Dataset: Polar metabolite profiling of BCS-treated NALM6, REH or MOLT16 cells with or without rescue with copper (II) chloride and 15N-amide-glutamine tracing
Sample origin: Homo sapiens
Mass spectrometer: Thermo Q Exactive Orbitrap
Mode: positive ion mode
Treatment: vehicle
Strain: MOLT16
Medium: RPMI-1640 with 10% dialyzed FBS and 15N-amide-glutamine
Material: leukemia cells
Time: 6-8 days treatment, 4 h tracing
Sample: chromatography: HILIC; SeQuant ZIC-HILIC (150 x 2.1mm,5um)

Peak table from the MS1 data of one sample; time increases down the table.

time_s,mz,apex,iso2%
304,380.984,1.7e5,-
304,294.115,9.9e4,-
304,200.056,9.3e4,-
304,202.494,8.9e4,-
305,90.108,6.8e5,-
305,243.060,4.2e5,-
305,90.219,2.3e5,-
305,414.978,2.2e5,-
305,228.232,1.3e5,-
305,91.054,1.2e5,-
305,174.057,1.2e5,-
305,147.092,1.0e5,-
305,169.015,1.0e5,-
305,328.109,8.5e4,-
307,86.096,3.5e5,-
307,414.984,1.9e5,-
307,336.091,1.4e5,-
307,362.972,1.4e5,-
307,185.056,1.3e5,-
307,160.061,1.1e5,-
307,309.226,1.0e5,-
307,158.064,9.6e4,-
308,202.109,9.2e5,-
308,284.069,6.7e5,-
308,112.087,5.3e5,-
308,126.103,5.2e5,-
308,101.071,4.5e5,-
308,138.066,4.4e5,-
308,95.060,4.2e5,-
308,241.027,3.6e5,-
308,200.184,1.7e5,-
308,211.054,1.5e5,-
310,111.055,6.5e5,-
310,248.076,1.4e5,-
310,381.990,1.2e5,-
310,166.050,9.6e4,-
310,812.608,9.5e4,-
310,320.998,8.4e4,-
310,163.075,8.4e4,-
310,320.022,8.0e4,-
